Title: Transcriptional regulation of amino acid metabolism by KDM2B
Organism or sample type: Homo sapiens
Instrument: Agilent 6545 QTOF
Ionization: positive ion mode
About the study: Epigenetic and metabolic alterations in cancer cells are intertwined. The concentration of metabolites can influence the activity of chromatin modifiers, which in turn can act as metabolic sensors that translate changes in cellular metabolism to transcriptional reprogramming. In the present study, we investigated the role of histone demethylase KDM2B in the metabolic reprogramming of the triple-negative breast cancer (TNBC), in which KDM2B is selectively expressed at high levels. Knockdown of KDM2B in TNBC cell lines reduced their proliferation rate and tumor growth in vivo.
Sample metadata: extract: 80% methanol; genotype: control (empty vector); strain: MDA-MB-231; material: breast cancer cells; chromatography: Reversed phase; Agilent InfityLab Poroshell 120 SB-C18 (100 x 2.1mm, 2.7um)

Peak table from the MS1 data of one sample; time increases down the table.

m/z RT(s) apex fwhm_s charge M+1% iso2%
533.3241 848 5.2e5 5 1 33 -
186.2210 848 5.1e5 4 - - -
163.1325 848 2.2e5 70 - - -
227.1636 848 2.0e5 4 - - -
181.1583 848 1.9e5 55 - - -
294.2052 849 9.5e5 4 - - -
259.1896 849 9.0e5 4 - - -
221.1166 849 8.3e5 4 1 13 -
277.1792 849 5.7e5 4 1 18 -
129.1272 849 5.3e5 4 - - -
322.2370 849 4.0e5 4 1 19 -
267.1561 849 2.8e5 4 - - -
450.2682 849 1.8e5 14 - - -
301.2843 850 7.0e5 5 - - -
253.1788 850 3.0e5 6 - - -
426.1323 851 9.0e5 5 1 31 -
333.2165 851 2.4e5 3 - - -
203.1421 851 1.8e5 5 - - -
265.1787 852 7.1e5 4 1 14 -
191.1420 852 3.6e5 3 - - -
270.3143 852 1.1e6 4 1 21 -
209.1527 852 5.7e5 5 - - -
357.3103 852 2.8e5 5 - - -
280.1873 852 2.3e5 5 - - -
251.1271 853 1.4e6 4 1 14 -
226.1792 853 1.4e6 6 - - -
199.1684 853 9.4e5 3 - - -
104.1071 853 4.4e5 19 - - -
111.1168 853 4.3e5 8 - - -
217.1792 853 4.0e5 8 - - -
177.0541 853 3.6e5 4 - - -
296.1847 853 3.1e5 4 - - -
198.1848 853 1.6e5 8 - - -
346.3095 854 4.9e5 5 1 22 -
287.1400 855 5.8e5 6 - - -
267.2673 855 2.1e5 15 - - -
474.2846 855 1.7e5 5 - - -
490.2791 855 1.2e6 4 1 29 -
488.3004 855 9.7e5 4 1 30 -
502.2793 855 5.4e5 4 1 39 42
486.2649 855 4.5e5 4 1 31 -
135.0802 855 4.2e5 265 - - -
476.2443 855 3.2e5 4 1 23 -
281.1373 855 3.2e5 4 - - -
458.2334 855 3.1e5 4 - - -
256.2623 855 2.6e5 4 - - -
446.2531 855 2.2e5 3 - - -
288.1950 855 2.2e5 8 - - -
437.1923 855 1.7e5 3 - - -
283.2733 856 1.6e6 6 1 20 -
252.1711 856 3.4e5 4 - - -
318.2988 857 2.3e5 4 - - -
219.1735 857 1.7e5 25 - - -
220.1453 858 2.8e5 5 - - -
362.3254 859 1.6e5 4 - - -
90.0916 859 1.8e5 32 - - -
309.0912 860 2.2e5 4 - - -
246.2058 860 1.9e5 22 - - -
330.2629 861 5.4e5 15 1 21 -
267.1946 861 2.4e5 6 - - -
285.2054 862 3.2e5 8 - - -
237.1842 862 1.9e5 17 - - -
322.1643 863 2.5e5 5 1 18 -
359.2415 864 1.8e5 8 - - -
288.2525 865 2.6e5 3 - - -
321.1111 865 1.6e5 4 - - -
111.0804 865 1.6e5 29 - - -
392.2534 866 7.3e5 4 1 22 -
409.2806 866 6.8e5 4 1 21 -
437.3105 866 2.5e5 5 1 26 -
260.1849 866 6.2e5 7 - - -
338.2322 866 4.3e5 5 1 18 -
229.1430 867 2.5e5 4 - - -
426.3198 867 2.2e5 4 1 24 -
287.2207 868 3.1e5 10 - - -
213.1841 868 2.9e5 71 - - -
225.1952 869 8.9e5 13 - - -
318.2262 869 1.6e5 22 - - -
288.2890 869 5.1e5 4 - - -
167.1426 869 3.0e5 5 - - -
202.1797 869 2.4e5 5 - - -
302.1956 869 2.2e5 5 - - -
185.1530 870 5.6e5 6 - - -
133.0791 871 1.0e6 99 - - -
254.2105 871 6.6e5 4 - - -
317.2791 871 4.4e5 4 - - -
229.1792 871 2.0e5 6 - - -
506.2017 871 2.6e5 4 1 21 -
231.1373 871 2.3e5 5 - - -
127.0724 871 1.8e5 48 - - -
353.2215 871 1.6e5 6 1 35 -
325.1995 873 1.5e6 4 1 19 -
370.2572 873 2.9e5 4 - - -
331.1163 873 2.7e5 4 1 35 -
104.0755 873 2.2e5 6 - - -
227.1995 873 2.2e5 23 - - -
267.2673 873 1.9e5 19 - - -
220.2050 873 4.7e5 5 - - -
250.1794 873 1.7e5 5 - - -
233.1526 874 2.1e5 8 - - -
